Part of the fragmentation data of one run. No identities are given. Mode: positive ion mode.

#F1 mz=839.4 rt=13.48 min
trace, up to 10%: 329.4
minor, 10 to 30%: 173.5; 340.6; 539.8
major, 30 to 70%: 314.6; 339.6; 578.1; 579.1
dominant, over 70%: 313.6; 583.8

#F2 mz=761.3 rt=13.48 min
trace, up to 10%: 130.2; 173.5; 221.4
minor, 10 to 30%: 173.5
major, 30 to 70%: 177.3; 548.9
dominant, over 70%: 89.1; 133.2; 547.9; 761.3

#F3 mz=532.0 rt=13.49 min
trace, up to 10%: 81.2; 89.1; 105.3; 122.8; 151.2; 168.9; 173.5; 294.9
major, 30 to 70%: 531.9
dominant, over 70%: 532.0

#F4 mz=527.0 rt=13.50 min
trace, up to 10%: 130.2; 134.2
minor, 10 to 30%: 177.3; 328.5; 509.9; 510.9; 527.0
dominant, over 70%: 89.1; 133.2; 327.5

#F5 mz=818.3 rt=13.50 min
trace, up to 10%: 173.5; 354.6; 580.9
minor, 10 to 30%: 353.6; 579.9
major, 30 to 70%: 818.3
dominant, over 70%: 592.1; 593.1

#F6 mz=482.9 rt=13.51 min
trace, up to 10%: 173.5
minor, 10 to 30%: 90.2; 134.2; 177.3; 285.5
major, 30 to 70%: 133.2; 466.8
dominant, over 70%: 89.1; 283.5; 284.5

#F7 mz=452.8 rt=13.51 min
trace, up to 10%: 151.2; 177.3; 195.3
minor, 10 to 30%: 240.4
major, 30 to 70%: 89.1; 133.2
dominant, over 70%: 239.4

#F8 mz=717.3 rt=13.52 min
trace, up to 10%: 130.2; 173.5; 221.4
minor, 10 to 30%: 87.1; 177.3; 504.8
major, 30 to 70%: 503.8; 717.3
dominant, over 70%: 89.1; 133.2

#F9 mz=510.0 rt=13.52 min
trace, up to 10%: 272.5
minor, 10 to 30%: 255.5; 283.6
major, 30 to 70%: 253.5; 271.5; 281.6; 299.6; 510.0
dominant, over 70%: 254.5; 282.6

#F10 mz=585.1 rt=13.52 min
trace, up to 10%: 87.1; 90.2; 134.2; 283.5
minor, 10 to 30%: 177.3; 372.6
major, 30 to 70%: 585.1
dominant, over 70%: 89.1; 133.2; 371.6

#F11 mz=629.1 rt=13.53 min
trace, up to 10%: 87.1; 130.2; 173.5; 629.0
minor, 10 to 30%: 177.3; 416.7
major, 30 to 70%: 629.1
dominant, over 70%: 89.1; 133.2; 415.7

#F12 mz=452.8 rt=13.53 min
trace, up to 10%: 71.2; 73.1; 151.2; 177.3; 195.3; 240.4
minor, 10 to 30%: 407.7
major, 30 to 70%: 89.1; 133.2
dominant, over 70%: 239.4

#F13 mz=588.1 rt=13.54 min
trace, up to 10%: 87.1; 89.1; 133.2; 173.5; 188.6; 283.5; 373.6; 521.3
minor, 10 to 30%: 173.5
dominant, over 70%: 588.1

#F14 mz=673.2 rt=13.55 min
trace, up to 10%: 87.1; 130.2; 134.2; 221.4
minor, 10 to 30%: 460.7
major, 30 to 70%: 177.3; 673.2
dominant, over 70%: 89.1; 133.2; 459.7

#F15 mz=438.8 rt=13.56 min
trace, up to 10%: 71.2; 151.2; 177.3; 195.3; 240.4
minor, 10 to 30%: 421.8
major, 30 to 70%: 89.1; 133.2
dominant, over 70%: 239.4

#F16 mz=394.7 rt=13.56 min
trace, up to 10%: 71.2; 85.2; 151.2; 177.3; 196.3; 378.7
major, 30 to 70%: 89.1; 133.2; 377.7
dominant, over 70%: 195.3

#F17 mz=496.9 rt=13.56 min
trace, up to 10%: 130.2; 195.3; 239.4; 479.9; 496.9
minor, 10 to 30%: 177.3; 284.5
major, 30 to 70%: 89.1; 133.2
dominant, over 70%: 283.5

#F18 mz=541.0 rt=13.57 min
trace, up to 10%: 134.2; 173.5; 283.5; 510.0
minor, 10 to 30%: 177.3; 328.5; 541.0
dominant, over 70%: 89.1; 133.2; 327.5

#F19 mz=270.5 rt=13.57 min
trace, up to 10%: 58.1; 199.4; 253.4
minor, 10 to 30%: 173.5; 230.5; 270.6
major, 30 to 70%: 57.1; 71.2; 158.3
dominant, over 70%: 270.5

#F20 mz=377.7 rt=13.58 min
trace, up to 10%: 177.3; 377.7
minor, 10 to 30%: 71.2; 73.1; 85.2; 151.2; 173.5
major, 30 to 70%: 133.2; 195.3
dominant, over 70%: 89.1

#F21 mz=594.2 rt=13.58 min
trace, up to 10%: 328.7
minor, 10 to 30%: 311.6; 594.2
major, 30 to 70%: 309.6; 327.7
dominant, over 70%: 310.6

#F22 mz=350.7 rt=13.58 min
trace, up to 10%: 107.2; 152.3; 334.6
minor, 10 to 30%: 71.2; 85.2; 130.2; 133.2
major, 30 to 70%: 333.6
dominant, over 70%: 89.1; 151.2

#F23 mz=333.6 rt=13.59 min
trace, up to 10%: 107.2; 130.2
minor, 10 to 30%: 71.2; 85.2; 133.2
major, 30 to 70%: 151.2
dominant, over 70%: 89.1

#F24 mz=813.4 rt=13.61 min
trace, up to 10%: 173.5; 239.5; 465.7; 540.8
minor, 10 to 30%: 314.6; 539.8; 553.1
major, 30 to 70%: 552.0
dominant, over 70%: 313.6

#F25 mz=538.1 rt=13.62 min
trace, up to 10%: 173.5; 300.6
minor, 10 to 30%: 283.6
major, 30 to 70%: 281.6; 299.6; 538.1
dominant, over 70%: 282.6

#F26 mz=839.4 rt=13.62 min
trace, up to 10%: 329.4
minor, 10 to 30%: 314.6; 340.6; 539.8; 540.8
major, 30 to 70%: 578.1; 579.1
dominant, over 70%: 313.6; 339.6; 583.8

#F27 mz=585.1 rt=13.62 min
trace, up to 10%: 130.2; 221.4; 283.5; 327.5
minor, 10 to 30%: 177.3; 372.6; 585.1
dominant, over 70%: 89.1; 133.2; 371.6

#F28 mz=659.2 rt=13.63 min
trace, up to 10%: 87.1; 134.2; 173.5; 221.4
minor, 10 to 30%: 177.3; 460.7
major, 30 to 70%: 659.2
dominant, over 70%: 89.1; 133.2; 459.7

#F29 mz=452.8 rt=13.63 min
trace, up to 10%: 130.2; 151.2; 177.3; 195.3; 240.4
major, 30 to 70%: 89.1; 133.2
dominant, over 70%: 239.4

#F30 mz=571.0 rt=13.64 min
trace, up to 10%: 134.2; 221.4; 283.5
minor, 10 to 30%: 173.5; 177.3; 372.6; 571.0
dominant, over 70%: 89.1; 133.2; 371.6

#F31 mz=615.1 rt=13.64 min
trace, up to 10%: 130.2; 134.2; 221.4; 371.6
minor, 10 to 30%: 177.3; 416.7
major, 30 to 70%: 615.1
dominant, over 70%: 89.1; 133.2; 415.7

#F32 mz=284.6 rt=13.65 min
trace, up to 10%: 81.0; 89.1; 108.1; 185.1
minor, 10 to 30%: 57.1; 60.1; 172.3; 284.6
major, 30 to 70%: 173.5
dominant, over 70%: 284.6

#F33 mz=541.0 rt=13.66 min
trace, up to 10%: 130.2; 134.2; 239.4; 283.5
minor, 10 to 30%: 177.3; 328.5; 541.0
dominant, over 70%: 89.1; 133.2; 327.5

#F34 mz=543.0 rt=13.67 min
minor, 10 to 30%: 90.2; 177.3; 330.5; 543.0
major, 30 to 70%: 134.2; 327.5
dominant, over 70%: 89.1; 133.2; 328.5; 329.5

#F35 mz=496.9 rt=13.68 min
trace, up to 10%: 130.2; 195.3; 239.4; 496.9
minor, 10 to 30%: 177.3; 284.5
major, 30 to 70%: 89.1; 133.2
dominant, over 70%: 283.5

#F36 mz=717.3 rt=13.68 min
minor, 10 to 30%: 87.1; 90.2; 134.2; 173.5; 177.3; 505.8
major, 30 to 70%: 503.8; 504.8
dominant, over 70%: 89.1; 133.2

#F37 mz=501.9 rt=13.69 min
minor, 10 to 30%: 72.9; 90.1; 155.2; 196.3; 236.7; 259.9; 308.6; 366.2; 483.8
dominant, over 70%: 173.5

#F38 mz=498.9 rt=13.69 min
minor, 10 to 30%: 90.2; 177.3; 178.3; 498.9
major, 30 to 70%: 133.2; 134.2; 283.5
dominant, over 70%: 89.1; 284.5; 285.5

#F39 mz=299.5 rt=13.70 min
trace, up to 10%: 58.1; 82.1; 89.1; 133.2; 177.3
minor, 10 to 30%: 173.5; 283.5
major, 30 to 70%: 173.5; 258.5
dominant, over 70%: 299.5

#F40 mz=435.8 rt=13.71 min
trace, up to 10%: 149.2; 151.2; 435.7
minor, 10 to 30%: 87.1; 173.5; 177.3
major, 30 to 70%: 195.3
dominant, over 70%: 89.1; 133.2; 239.4

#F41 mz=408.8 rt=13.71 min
trace, up to 10%: 130.2; 151.2; 177.3; 196.3
minor, 10 to 30%: 133.2
major, 30 to 70%: 89.1
dominant, over 70%: 195.3

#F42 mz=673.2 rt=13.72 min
trace, up to 10%: 87.1; 134.2; 221.4; 415.7
minor, 10 to 30%: 177.3; 460.7
major, 30 to 70%: 673.2
dominant, over 70%: 89.1; 133.2; 459.7

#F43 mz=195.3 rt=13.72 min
trace, up to 10%: 114.1; 130.2; 136.2; 154.3; 173.5
minor, 10 to 30%: 133.2; 195.3
dominant, over 70%: 89.1

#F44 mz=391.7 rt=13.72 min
minor, 10 to 30%: 90.2; 107.2; 134.2
major, 30 to 70%: 87.1; 133.2; 151.2; 173.5; 196.3
dominant, over 70%: 89.1; 195.3

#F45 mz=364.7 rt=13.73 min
trace, up to 10%: 130.2; 152.3
minor, 10 to 30%: 133.2
major, 30 to 70%: 89.1
dominant, over 70%: 151.2

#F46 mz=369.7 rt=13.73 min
trace, up to 10%: 173.5; 177.3; 265.0; 318.8; 324.6; 360.2; 369.7
minor, 10 to 30%: 369.6; 369.8
dominant, over 70%: 369.7

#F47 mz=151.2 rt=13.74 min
trace, up to 10%: 78.1; 110.1; 114.1; 146.9
minor, 10 to 30%: 87.1; 89.6; 98.6; 151.3; 151.3
dominant, over 70%: 89.1

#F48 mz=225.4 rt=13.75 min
minor, 10 to 30%: 140.1; 144.1; 173.5; 185.2
major, 30 to 70%: 117.1; 141.1; 162.1; 173.5; 225.4
dominant, over 70%: 118.1

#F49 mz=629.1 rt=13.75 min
trace, up to 10%: 87.1; 130.2; 221.4; 612.1
minor, 10 to 30%: 177.3; 416.7
major, 30 to 70%: 629.1
dominant, over 70%: 89.1; 133.2; 415.7

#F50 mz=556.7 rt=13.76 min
major, 30 to 70%: 73.1; 223.3; 224.3; 225.3; 356.4; 359.4; 373.5; 374.5
dominant, over 70%: 357.4; 358.4

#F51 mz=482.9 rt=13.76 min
trace, up to 10%: 239.4; 465.8; 482.9
minor, 10 to 30%: 177.3; 284.5
major, 30 to 70%: 89.1; 133.2
dominant, over 70%: 283.5

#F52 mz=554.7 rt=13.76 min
minor, 10 to 30%: 73.1; 225.3
major, 30 to 70%: 114.2; 223.3; 285.3; 299.4; 356.4; 372.5
dominant, over 70%: 355.4; 371.5

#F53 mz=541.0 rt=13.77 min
trace, up to 10%: 178.3; 524.9
minor, 10 to 30%: 90.2; 134.2; 177.3; 329.5
dominant, over 70%: 89.1; 133.2; 327.5; 328.5

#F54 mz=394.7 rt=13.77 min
trace, up to 10%: 151.2; 173.5; 177.3; 196.3; 377.7
minor, 10 to 30%: 133.2
major, 30 to 70%: 89.1
dominant, over 70%: 195.3

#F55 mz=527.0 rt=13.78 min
minor, 10 to 30%: 90.2; 134.2; 173.5; 173.5; 177.3; 329.5
dominant, over 70%: 89.1; 133.2; 327.5; 328.5

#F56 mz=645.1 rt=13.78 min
trace, up to 10%: 134.2; 173.5; 628.1
minor, 10 to 30%: 415.7; 460.7
major, 30 to 70%: 177.3; 459.7; 645.1
dominant, over 70%: 89.1; 133.2

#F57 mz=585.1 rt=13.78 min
trace, up to 10%: 130.2; 173.5; 283.5; 327.5
minor, 10 to 30%: 177.3; 372.6; 585.1
dominant, over 70%: 89.1; 133.2; 371.6

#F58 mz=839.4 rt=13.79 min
minor, 10 to 30%: 173.5; 329.4; 340.6; 539.8
major, 30 to 70%: 314.6; 339.6; 578.1; 579.1
dominant, over 70%: 313.6; 583.8

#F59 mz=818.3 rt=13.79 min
trace, up to 10%: 228.5; 578.1; 794.3
minor, 10 to 30%: 353.6; 354.6; 580.9
major, 30 to 70%: 592.1; 594.1
dominant, over 70%: 173.5; 593.1

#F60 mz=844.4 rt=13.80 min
trace, up to 10%: 146.8; 173.5; 254.8; 445.0; 687.3
minor, 10 to 30%: 844.5
major, 30 to 70%: 173.5; 844.4
dominant, over 70%: 618.1; 619.1

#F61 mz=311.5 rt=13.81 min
trace, up to 10%: 311.5
minor, 10 to 30%: 135.2; 161.3
dominant, over 70%: 270.5

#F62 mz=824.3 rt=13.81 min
trace, up to 10%: 246.2
minor, 10 to 30%: 146.8; 146.8; 181.0; 599.9; 612.8; 712.1
major, 30 to 70%: 173.5; 713.1
dominant, over 70%: 824.3

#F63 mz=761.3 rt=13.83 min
minor, 10 to 30%: 285.6; 730.4; 744.3; 745.3
major, 30 to 70%: 89.1; 177.3; 547.9
dominant, over 70%: 133.2; 173.5; 761.3

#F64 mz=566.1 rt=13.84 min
minor, 10 to 30%: 282.6; 299.6; 309.6
major, 30 to 70%: 173.5; 310.6; 328.7
dominant, over 70%: 282.6; 283.6; 310.6; 311.6

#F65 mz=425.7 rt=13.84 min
trace, up to 10%: 90.2; 134.2; 173.5; 344.5
minor, 10 to 30%: 133.2; 239.4; 240.4; 343.5
major, 30 to 70%: 89.1
dominant, over 70%: 425.7

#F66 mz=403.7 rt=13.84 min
trace, up to 10%: 105.1; 149.2; 282.6
minor, 10 to 30%: 147.2; 281.6; 403.7
major, 30 to 70%: 165.3
dominant, over 70%: 148.2

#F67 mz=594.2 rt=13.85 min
trace, up to 10%: 173.5; 328.7
minor, 10 to 30%: 311.6
major, 30 to 70%: 309.6; 327.7; 594.2
dominant, over 70%: 310.6

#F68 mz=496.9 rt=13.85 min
trace, up to 10%: 130.2; 195.3; 239.4; 479.9; 496.9
minor, 10 to 30%: 177.3; 284.5
major, 30 to 70%: 89.1; 133.2
dominant, over 70%: 283.5

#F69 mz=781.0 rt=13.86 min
major, 30 to 70%: 173.5; 223.3; 285.3; 299.4; 345.3; 355.4; 357.4; 419.4
dominant, over 70%: 359.4; 415.4

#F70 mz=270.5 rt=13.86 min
trace, up to 10%: 102.2; 116.2; 146.9; 146.9; 173.5; 225.4; 253.4
minor, 10 to 30%: 230.5; 270.6
dominant, over 70%: 270.5

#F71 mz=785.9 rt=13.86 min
trace, up to 10%: 150.5; 168.3; 193.9; 234.2; 252.0; 345.3; 417.5
minor, 10 to 30%: 173.5
dominant, over 70%: 173.5; 785.9

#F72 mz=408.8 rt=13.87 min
trace, up to 10%: 130.2; 151.2; 177.3; 196.3
minor, 10 to 30%: 133.2
major, 30 to 70%: 89.1
dominant, over 70%: 195.3

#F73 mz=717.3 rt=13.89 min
minor, 10 to 30%: 130.2; 177.3; 504.8; 700.2; 701.2
major, 30 to 70%: 133.2; 173.5; 503.8; 717.3
dominant, over 70%: 89.1

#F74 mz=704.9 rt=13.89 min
minor, 10 to 30%: 133.2; 223.3; 225.3; 285.3; 495.8
major, 30 to 70%: 173.5; 299.4; 356.4; 371.5
dominant, over 70%: 355.4

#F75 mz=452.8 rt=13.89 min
trace, up to 10%: 130.2; 151.2; 177.3; 240.4; 435.8
major, 30 to 70%: 89.1; 133.2
dominant, over 70%: 239.4

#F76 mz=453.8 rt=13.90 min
trace, up to 10%: 151.2; 177.3; 241.4; 436.8
minor, 10 to 30%: 90.2; 134.2
major, 30 to 70%: 133.2
dominant, over 70%: 89.1; 239.4; 240.4

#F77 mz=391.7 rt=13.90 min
trace, up to 10%: 87.1; 107.2; 130.2; 149.2; 177.3; 196.3
minor, 10 to 30%: 151.2
major, 30 to 70%: 133.2
dominant, over 70%: 89.1; 195.3

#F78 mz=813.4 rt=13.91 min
trace, up to 10%: 95.2; 173.5; 239.5; 465.7; 540.8
minor, 10 to 30%: 539.8
major, 30 to 70%: 314.6; 552.1; 553.1
dominant, over 70%: 313.6

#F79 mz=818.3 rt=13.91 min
trace, up to 10%: 173.6; 231.2; 354.6; 580.9
minor, 10 to 30%: 173.5; 353.6; 579.9
major, 30 to 70%: 818.3
dominant, over 70%: 592.1; 593.1

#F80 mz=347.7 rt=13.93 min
trace, up to 10%: 69.1; 113.2; 130.1
minor, 10 to 30%: 71.2; 85.2; 130.2; 133.2; 173.5
dominant, over 70%: 89.1; 151.2

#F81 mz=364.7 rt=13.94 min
trace, up to 10%: 130.2; 152.3; 173.5
minor, 10 to 30%: 133.2
major, 30 to 70%: 89.1
dominant, over 70%: 151.2

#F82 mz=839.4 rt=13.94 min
trace, up to 10%: 565.9
minor, 10 to 30%: 173.5; 340.6; 539.8
major, 30 to 70%: 314.6; 578.1; 579.1
dominant, over 70%: 313.6; 339.6; 583.8

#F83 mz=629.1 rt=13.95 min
minor, 10 to 30%: 173.5; 177.3; 416.7; 613.1; 629.0
major, 30 to 70%: 415.7; 612.1; 629.1
dominant, over 70%: 89.1; 133.2

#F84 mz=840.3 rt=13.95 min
minor, 10 to 30%: 314.6; 340.6; 578.1; 580.1
major, 30 to 70%: 313.6; 339.6; 579.1; 583.8; 584.8
dominant, over 70%: 840.3

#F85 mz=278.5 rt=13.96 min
minor, 10 to 30%: 151.2
major, 30 to 70%: 166.3; 201.2; 278.5
dominant, over 70%: 219.3

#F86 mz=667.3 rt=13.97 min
trace, up to 10%: 108.1; 555.7; 667.3
minor, 10 to 30%: 284.5; 310.6; 311.6
major, 30 to 70%: 173.5
dominant, over 70%: 283.5; 309.6; 667.3

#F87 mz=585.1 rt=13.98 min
trace, up to 10%: 130.2; 173.5
minor, 10 to 30%: 177.3; 372.6; 569.0
major, 30 to 70%: 568.0; 585.1
dominant, over 70%: 89.1; 133.2; 371.6

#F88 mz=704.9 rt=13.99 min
minor, 10 to 30%: 281.3; 359.4
major, 30 to 70%: 223.3; 225.3; 285.3; 299.4; 356.4; 371.5; 429.5
dominant, over 70%: 355.4

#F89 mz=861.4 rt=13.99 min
trace, up to 10%: 130.6; 172.5; 199.3; 221.4; 254.9; 311.8; 718.4
minor, 10 to 30%: 277.5; 457.7
dominant, over 70%: 173.5

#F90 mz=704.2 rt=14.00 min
minor, 10 to 30%: 89.1; 225.3; 285.3; 359.4; 371.5; 704.2
major, 30 to 70%: 223.3; 299.4; 429.5
dominant, over 70%: 355.4

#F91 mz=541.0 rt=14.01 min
trace, up to 10%: 130.2
minor, 10 to 30%: 71.2; 177.3; 328.5; 524.9; 541.0
major, 30 to 70%: 523.9
dominant, over 70%: 89.1; 133.2; 327.5

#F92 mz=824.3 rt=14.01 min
minor, 10 to 30%: 173.5; 173.6; 427.1; 527.5; 599.9; 665.5; 712.1
major, 30 to 70%: 173.5; 713.1
dominant, over 70%: 824.3

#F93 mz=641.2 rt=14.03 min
trace, up to 10%: 89.1; 93.2; 133.2; 586.8; 612.0
minor, 10 to 30%: 173.5; 285.6
major, 30 to 70%: 173.5
dominant, over 70%: 283.5; 284.5

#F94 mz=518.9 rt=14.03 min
trace, up to 10%: 89.1; 160.2; 265.5
minor, 10 to 30%: 173.5; 173.5; 382.7
major, 30 to 70%: 381.7
dominant, over 70%: 159.2

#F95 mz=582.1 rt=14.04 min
minor, 10 to 30%: 173.5; 279.6; 297.6
major, 30 to 70%: 280.5; 281.6; 299.6; 536.1; 537.1; 538.1
dominant, over 70%: 282.6

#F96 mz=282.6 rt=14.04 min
trace, up to 10%: 99.7; 133.2; 138.4; 142.7; 165.6; 183.7
minor, 10 to 30%: 72.2; 89.1
major, 30 to 70%: 173.5
dominant, over 70%: 282.6

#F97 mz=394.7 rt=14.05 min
minor, 10 to 30%: 71.1; 90.2; 173.5; 239.4; 355.7; 379.7
major, 30 to 70%: 89.1; 133.2; 196.3
dominant, over 70%: 195.3

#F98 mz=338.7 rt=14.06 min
minor, 10 to 30%: 69.1; 81.2; 83.2; 95.2; 97.2; 109.2; 135.3; 303.6; 321.6
dominant, over 70%: 338.7

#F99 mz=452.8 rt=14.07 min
trace, up to 10%: 85.2; 151.2; 240.4
minor, 10 to 30%: 71.2; 177.3; 436.8
major, 30 to 70%: 133.2; 435.8
dominant, over 70%: 89.1; 239.4

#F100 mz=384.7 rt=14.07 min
trace, up to 10%: 81.2; 95.2; 135.3
minor, 10 to 30%: 69.1; 83.2; 97.2; 303.6; 321.6; 339.7
dominant, over 70%: 338.7

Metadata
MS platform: Orbitrap ID-X
Method: Orbitrap ID-X, positive mode, MS2
Run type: blank
Title: DOM Interlab-LCMS 2021 - lab13
